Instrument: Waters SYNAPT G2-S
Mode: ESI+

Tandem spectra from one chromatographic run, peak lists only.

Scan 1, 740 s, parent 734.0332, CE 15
tall, above 20% of base peak: m/z 89.0592,133.0905,191.1277,267.1695,282.8593,300.9119,330.0761,366.2103,377.2391,414.2530,425.2608,480.9601,484.3097,500.3083,563.3530,607.5057,612.1744,613.1913,617.6133,640.2784,650.4218,652.6603,666.0716,696.5919,699.1827,699.8262,700.8889,702.1682,703.0532,705.6763,707.6256,714.0079,720.6942,723.1659,724.7577,730.7874

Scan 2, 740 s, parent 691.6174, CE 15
tall, above 20% of base peak: m/z 171.0250,199.1537,213.1068,374.2220,421.4286,440.0157,462.2762,465.9524,491.3119,504.5031,505.0493,520.3051,521.5178,527.5900,542.3349,563.0300,567.3830,572.8439,588.5673,591.6990,597.5289,617.0615,618.0936,625.6357,625.8149,628.0655,630.9448,634.8268,642.8904,643.6489,656.4281,662.5747,665.1699,665.9026,683.6724,685.7487

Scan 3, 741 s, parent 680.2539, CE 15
tall, above 20% of base peak: m/z 133.0894,153.1623,244.1599,322.8651,329.2050,341.7627,349.7297,367.7170,391.2154,450.7457,461.3066,472.2975,476.3029,491.2914,493.3239,494.4353,524.6359,526.3232,547.3560,555.8287,556.4996,559.0041,578.1586,586.3495,587.3564,589.1083,592.3707,607.3764,613.6608,619.4037,642.3945,642.4299,646.1987,653.2209,659.4030,674.7629

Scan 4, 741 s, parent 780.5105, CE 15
tall, above 20% of base peak: m/z 154.1559,363.6923,430.2666,431.2503,442.6933,462.2891,464.2677,483.2847,512.0574,514.9177,553.0277,562.6202,564.3679,580.8824,593.6944,602.5062,610.0698,616.3615,628.5705,638.4327,651.7281,659.7440,665.9896,671.0813,676.2256,681.8356,700.1574,705.4326,713.7988,720.9812,734.3323,738.9418,741.3588,750.4753,754.6934,775.7198

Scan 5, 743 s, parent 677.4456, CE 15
tall, above 20% of base peak: m/z 67.0547,102.1002,153.9857,199.0951,303.2228,314.0808,338.2993,388.2335,393.2128,397.9462,407.9100,423.7808,448.2688,461.2688,473.7737,485.3603,489.8031,495.8188,507.2065,517.8362,525.7223,529.8245,546.0991,579.4080,592.6371,594.8613,596.8679,606.7791,650.4055,658.8021,660.5653,663.4524,663.7538,666.2412,666.9239,673.4111

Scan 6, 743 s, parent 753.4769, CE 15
tall, above 20% of base peak: m/z 89.0603,133.0848,300.8508,353.6732,396.9063,427.2442,469.7975,485.4624,489.2864,542.2961,549.3208,556.4998,562.8640,569.8387,572.0305,593.1306,612.5745,620.7192,620.9852,632.5378,635.7844,649.6602,654.4122,665.4290,667.0100,687.7873,691.4178,715.7081,731.3218,732.4464,733.4729,739.1040,743.0665,744.6044,753.4704,753.4841

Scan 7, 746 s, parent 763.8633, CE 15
tall, above 20% of base peak: m/z 65.0509,122.9253,133.0877,184.0718,203.1624,249.1680,311.8638,433.7632,438.8540,448.8641,455.9451,512.8125,524.0032,532.8352,543.6763,563.3478,579.9670,590.3544,621.7813,626.2214,629.3995,631.3950,646.3817,655.0168,664.4169,666.8901,697.6121,724.4509,726.4472,729.0610,732.1033,744.9084,746.6428,753.9848,761.5107,762.1348

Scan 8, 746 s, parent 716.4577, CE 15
tall, above 20% of base peak: m/z 89.0588,94.0688,103.0769,213.1184,246.1530,326.8488,411.4933,423.9067,431.2597,432.2719,438.7531,455.7849,483.9648,495.3086,519.3080,549.3230,552.2093,555.3258,559.6815,566.7089,584.8484,592.6893,603.0213,615.5345,616.0542,619.3798,624.4016,638.1100,646.0782,651.4124,665.7460,669.4062,702.4717,703.1182,709.1852,716.4530

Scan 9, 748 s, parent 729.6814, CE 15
tall, above 20% of base peak: m/z 87.0630,191.1308,295.1923,317.1327,395.2274,406.1823,444.2914,447.2555,449.4959,461.2617,494.8022,520.5918,522.8184,542.9257,543.1358,551.3569,570.4942,579.1174,599.0082,620.7253,637.3806,639.4904,650.4152,651.4147,662.3375,666.0663,669.1687,682.5655,682.6438,686.6827,695.1713,705.3004,707.4521,719.7849,727.6302,727.7790

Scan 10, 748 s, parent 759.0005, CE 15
tall, above 20% of base peak: m/z 184.0745,209.1266,266.1434,281.0487,381.2302,427.2614,458.5305,468.7955,470.9967,503.0685,515.8684,525.3270,542.5606,551.0657,556.8515,564.6921,604.8688,625.8804,626.7335,629.6282,629.8531,642.4498,644.3918,657.3970,669.5842,677.9230,678.4269,680.4384,680.8878,704.4254,712.1974,714.7743,732.4524,738.4686,748.8057,754.9681

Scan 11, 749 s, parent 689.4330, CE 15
tall, above 20% of base peak: m/z 171.0979,214.1114,220.1444,227.1288,246.0649,381.8361,383.0574,395.2420,398.7773,429.4959,431.7498,445.8733,470.9615,490.2916,490.5356,505.9559,515.9068,563.3325,573.3204,590.3582,594.6209,606.9893,609.3604,612.3658,618.4031,625.5436,628.0623,632.8939,638.3809,664.0765,669.9718,670.1025,671.0901,675.6254,677.2548,680.1257

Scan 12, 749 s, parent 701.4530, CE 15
tall, above 20% of base peak: m/z 180.1015,195.1118,364.2614,365.2192,385.2309,401.2538,403.0338,403.2281,436.4263,443.8709,461.2747,490.0092,503.3098,515.6559,532.5327,537.8248,548.0129,582.6793,589.8381,599.3719,626.0587,628.1261,646.0747,646.4017,649.7667,654.5939,670.0714,674.9077,678.7735,679.4453,680.4189,683.2277,687.0424,688.9114,699.1885,701.4500

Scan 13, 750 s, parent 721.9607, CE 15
tall, above 20% of base peak: m/z 186.1231,216.1314,239.9756,448.5369,466.2709,475.6736,489.3166,495.9525,497.5913,557.3137,583.6982,586.1442,592.3561,595.8564,628.4218,630.8843,632.6970,633.9086,635.9061,639.9098,664.2139,664.4166,664.9096,665.4095,671.7279,674.3156,674.9456,675.4241,677.4323,681.7990,683.2152,684.6669,692.0948,694.2865,714.6104,716.4346

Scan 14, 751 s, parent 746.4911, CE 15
tall, above 20% of base peak: m/z 89.0596,145.8370,180.8125,223.1435,266.1775,308.3780,402.2496,440.7653,445.2640,468.6955,499.9799,509.5999,530.5675,563.0142,582.0895,607.3609,613.8199,615.8730,618.3620,619.1282,636.4177,644.1514,644.6391,658.4135,660.1261,675.4298,687.4446,705.7335,709.4317,711.8496,712.0457,720.2946,721.5289,731.9675,738.3376,738.6878

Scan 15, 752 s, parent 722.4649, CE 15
tall, above 20% of base peak: m/z 103.0742,158.0925,201.2037,375.2105,377.2417,388.2204,396.2367,397.2538,408.2575,409.3690,423.2483,461.2701,481.2885,507.7242,512.8101,525.1343,528.5357,556.3334,556.8447,561.3552,563.3427,582.1190,606.3911,610.7604,622.3907,636.1798,652.9119,659.2297,665.4199,669.1019,677.4571,696.0023,711.6198,712.1351,718.2081,720.3927

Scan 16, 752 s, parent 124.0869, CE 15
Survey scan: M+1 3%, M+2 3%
tall, above 20% of base peak: m/z 52.5945,124.0868

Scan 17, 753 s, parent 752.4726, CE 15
tall, above 20% of base peak: m/z 253.1127,257.8244,291.8339,367.9620,376.7291,416.7779,449.9589,516.5658,577.3656,591.3668,595.1224,599.3504,636.4124,642.9069,664.4100,668.6755,681.4167,681.9207,686.6592,690.4550,697.4466,708.7209,720.4312,730.2352,731.2021,741.2506,743.2970,744.4730,745.0661,745.3578,747.1221,747.2172,749.7060,750.7208,752.4681,752.4819

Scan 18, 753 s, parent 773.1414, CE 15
tall, above 20% of base peak: m/z 57.0699,89.0597,185.0760,291.8608,317.9372,411.2471,417.2328,427.0486,433.2546,447.9434,458.2941,474.2966,523.5735,543.7252,555.9662,595.6219,601.3694,609.1048,647.1348,651.0580,661.3959,679.4304,697.4180,706.6680,708.7756,732.9253,734.4316,735.6202,740.6050,750.9016,751.6209,759.2390,759.2812,761.6862,762.9650,763.2574

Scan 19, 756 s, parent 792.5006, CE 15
tall, above 20% of base peak: m/z 87.0472,159.1345,181.8627,205.1275,268.1580,314.8745,407.2298,444.2724,447.9326,538.6741,563.0807,607.8276,638.3145,646.1816,682.7586,708.4726,714.5759,715.8310,722.2258,723.9368,735.4547,745.7025,749.1356,752.0686,754.8019,755.4828,761.8915,764.4779,771.3536,772.9572,777.9161,779.3678,783.5043,785.0004,786.9686,792.4926

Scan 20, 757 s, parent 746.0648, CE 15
tall, above 20% of base peak: m/z 89.0596,103.0754,109.0741,140.0193,253.1489,274.1874,292.0150,333.8639,442.7898,448.6927,452.7719,471.2799,472.2812,484.2778,491.3223,557.9538,569.3661,572.0184,573.3470,586.3692,592.4465,594.3821,627.8798,629.3871,633.1496,633.7202,639.7237,642.7106,646.7379,658.9209,667.0146,680.4094,691.1940,721.2991,733.8557,739.4679

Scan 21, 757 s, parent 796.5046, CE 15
tall, above 20% of base peak: m/z 147.1011,154.8141,156.0987,160.9052,213.1089,291.8605,343.8398,343.8623,346.1406,355.2065,473.6793,475.2831,480.3093,547.7350,565.3499,570.3411,582.3699,595.6611,602.0345,626.3641,655.7328,675.6389,678.4310,694.2601,703.4375,703.9421,711.6650,723.4545,725.0521,732.4821,769.0141,773.2123,775.2152,777.8157,782.7704,789.7669

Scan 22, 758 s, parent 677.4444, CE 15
tall, above 20% of base peak: m/z 106.9512,177.1142,193.1332,246.1429,263.1886,308.1915,336.8866,368.8746,409.2400,440.2502,451.2705,482.5577,490.3116,499.9705,501.3162,505.1529,519.5642,523.7085,539.8491,539.9871,543.9885,551.7152,552.6812,556.3258,563.8476,580.3651,590.6141,591.3761,606.8759,621.6650,622.3785,625.1392,638.5884,642.8975,644.3798,664.1547

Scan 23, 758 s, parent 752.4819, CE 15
tall, above 20% of base peak: m/z 89.0608,109.0764,165.1037,169.0076,293.2052,380.2137,388.2193,429.0614,497.3067,504.3057,505.2683,517.2975,532.0898,548.3592,564.0048,576.7059,598.6167,598.8855,617.6428,627.0369,637.5720,652.0374,660.7528,663.4144,682.4318,690.0303,690.4269,691.0853,693.9345,694.4295,694.9247,698.7622,706.1644,720.9018,752.4759,752.4915

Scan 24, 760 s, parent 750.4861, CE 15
tall, above 20% of base peak: m/z 50.9972,103.0760,174.9356,186.1236,389.2390,470.5561,500.6775,528.5330,549.1428,574.2603,584.7537,602.8625,612.3691,612.8934,615.8943,627.0435,634.3984,653.4019,672.0258,675.5695,677.4174,680.4277,700.4747,701.7687,728.8469,729.1071,732.9835,734.3526,738.2726,738.5715,740.1548,741.1796,742.0841,743.1426,745.7229

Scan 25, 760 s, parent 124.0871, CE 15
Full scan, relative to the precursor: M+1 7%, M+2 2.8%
tall, above 20% of base peak: m/z 83.0609,101.8602,107.0601,108.0787,109.0729,124.0839
medium, 5-20%: m/z 124.0887

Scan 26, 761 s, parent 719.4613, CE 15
tall, above 20% of base peak: m/z 89.0619,226.7987,289.1799,414.0501,420.5166,423.2616,451.8728,464.9464,492.5031,498.8154,503.3126,529.1039,529.5983,538.6531,548.8109,551.1763,575.5463,577.3636,582.0827,585.5159,592.1743,604.8047,615.7272,627.3873,639.0115,647.0662,650.8015,659.1385,661.3936,665.7341,683.7744,693.8437,705.4368,706.1026,710.5956,716.2225

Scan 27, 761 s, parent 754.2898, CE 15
tall, above 20% of base peak: m/z 87.0446,187.1121,205.1406,221.1403,273.1101,347.1901,347.2726,431.9227,443.0079,476.7849,544.3346,546.0610,564.3504,567.3348,569.8394,576.5276,595.3655,611.3672,611.8698,626.0687,639.4019,665.9030,677.1588,680.4218,685.1624,693.4016,700.9415,703.2416,705.6271,720.8693,742.4675,745.4803,746.9008,750.2098,750.2209,754.2798

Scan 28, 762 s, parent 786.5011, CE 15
tall, above 20% of base peak: m/z 161.0194,184.0721,184.0782,315.1913,437.2819,466.3730,466.9408,475.7756,505.3074,512.3410,531.3860,542.3369,547.3425,577.3533,609.8785,617.8823,624.3447,635.3878,656.0566,671.7552,678.0919,691.4351,694.9310,701.1090,715.4525,735.4368,738.9855,744.6883,746.4482,748.8020,749.9580,752.2684,760.4593,766.9734,767.4904,784.8350

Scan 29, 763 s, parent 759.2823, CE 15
tall, above 20% of base peak: m/z 176.8264,292.8466,339.0623,373.2454,462.2780,478.8004,496.3048,496.8558,508.7011,591.2625,607.3771,609.0530,618.6209,623.4114,626.1276,643.8870,653.4153,657.5280,679.1675,684.1667,689.0956,693.0683,698.4135,704.8294,711.6970,720.1016,720.4324,724.2379,726.4977,728.8372,730.4845,737.9522,738.9855,741.1733,742.0366,751.2580

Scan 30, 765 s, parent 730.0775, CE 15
tall, above 20% of base peak: m/z 59.0488,133.0854,158.9700,177.1130,257.1362,279.1613,332.2065,447.7767,461.7633,481.3054,489.3080,490.7585,498.2984,498.8116,498.8659,506.8094,507.8003,541.8230,566.3536,569.3508,577.3651,603.1211,607.3765,629.8876,639.5975,640.6438,643.4255,647.0661,647.6377,650.7380,653.5311,679.8250,686.4239,711.1910,717.9459,718.6410

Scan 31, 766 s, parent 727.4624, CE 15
tall, above 20% of base peak: m/z 103.0778,421.0462,421.2802,461.2716,480.8621,494.8012,496.3083,498.3051,512.8050,517.3315,524.6528,525.3351,538.0092,541.3143,541.8395,542.6472,549.3271,549.6653,559.3540,561.3690,563.3525,578.8985,586.3319,589.1610,593.5638,598.8844,627.3979,630.3797,631.3565,639.6666,640.6315,678.0840,691.4268,701.0381,702.9274,723.4512

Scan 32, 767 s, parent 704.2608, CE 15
tall, above 20% of base peak: m/z 68.0361,83.0860,151.0836,184.0737,232.1290,273.1319,288.1824,316.1919,329.1950,406.2618,416.2764,435.9280,467.6759,490.9672,513.3076,518.6590,519.3113,547.3446,548.8591,558.0075,577.3455,577.8552,587.8387,596.8924,604.1304,621.3856,621.8593,624.3899,629.3815,657.5853,658.4112,658.9056,679.8380,683.6624,695.4423,699.1128

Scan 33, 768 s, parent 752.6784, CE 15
tall, above 20% of base peak: m/z 117.0937,297.1842,359.2795,363.2158,407.2478,455.4492,465.8016,539.9396,550.0375,561.1831,578.1519,598.5762,626.4906,631.7083,634.5699,636.6142,648.3839,657.2068,657.9310,672.7239,675.5649,681.8622,682.6926,710.4396,714.7744,715.8558,722.8135,726.4443,729.7048,730.7679,732.0097,732.6541,738.4921,742.6201,742.8083,747.9874

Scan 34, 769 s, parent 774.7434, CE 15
tall, above 20% of base peak: m/z 66.9233,133.0841,217.8344,336.6994,354.2388,365.7224,425.2745,438.2793,462.2824,498.9747,499.5717,517.3291,520.8168,541.6501,567.1108,573.3490,574.6660,578.7637,602.4102,616.8902,622.1365,656.7225,688.9122,701.7296,710.6771,722.9561,727.4695,731.2170,733.7983,739.0601,740.3889,754.1358,758.1584,763.8475,767.4774,770.3806

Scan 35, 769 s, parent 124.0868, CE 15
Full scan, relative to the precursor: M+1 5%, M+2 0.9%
tall, above 20% of base peak: m/z 108.0821,124.0876

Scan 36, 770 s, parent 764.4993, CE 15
tall, above 20% of base peak: m/z 85.0649,190.9103,213.1070,216.1322,321.1787,403.4796,449.9466,460.7853,508.9782,509.3047,542.3065,543.3346,546.3704,555.3208,568.3569,581.6028,590.6185,599.7363,617.3657,626.2275,633.7203,636.7247,651.5933,675.4239,694.2678,698.4399,709.4496,725.0602,726.6478,731.4565,733.0809,741.0425,746.9882,752.8774,755.5787,764.5059

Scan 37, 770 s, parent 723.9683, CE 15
tall, above 20% of base peak: m/z 89.0617,177.1136,183.8254,208.1167,361.2267,383.7252,400.6743,441.3120,450.7217,456.7754,470.1127,475.3139,475.8452,483.2972,494.2799,504.8061,509.9048,540.0931,573.0151,583.6318,596.7554,604.9553,607.3925,608.6270,617.8873,622.8692,651.9797,683.9212,695.4384,699.1863,704.4115,705.7000,708.1210,711.4302,714.0897,717.4388

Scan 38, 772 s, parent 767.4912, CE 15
tall, above 20% of base peak: m/z 195.1146,238.1807,307.2578,425.8611,435.3906,438.0490,439.9766,493.3181,580.7283,621.3743,622.2729,634.7524,687.0083,688.4184,696.5666,703.6002,705.3777,707.7235,714.1644,716.4290,718.4545,723.2368,725.3249,731.0869,740.5042,745.0880,751.9810,752.2487,752.8094,752.9979,753.3570,755.8665,756.8160,760.0032,764.0406,767.4893

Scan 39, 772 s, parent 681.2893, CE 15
tall, above 20% of base peak: m/z 85.9378,109.9204,133.0881,158.0939,193.1330,224.1312,300.3045,401.7505,418.2485,490.9669,508.9918,509.1765,515.6573,527.9210,543.3334,548.5812,565.8504,574.1579,578.3500,591.4008,605.4177,608.3745,608.7540,612.8939,615.1685,616.6104,619.2580,621.3865,626.3567,633.5609,638.9997,651.6485,658.1211,665.7399,670.0861,679.2185

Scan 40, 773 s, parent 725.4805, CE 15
tall, above 20% of base peak: m/z 359.2184,373.2194,373.2292,401.2508,415.0482,443.2621,460.2902,505.3016,510.3258,518.5671,533.9883,549.0042,564.3412,576.8635,586.7054,592.7027,615.6617,617.3856,619.5782,621.3752,625.0464,626.3995,631.7390,632.0641,636.6624,665.4014,676.9078,678.2716,692.4115,702.4408,707.4432,709.9446,710.6993,713.5424,716.9527,725.4734
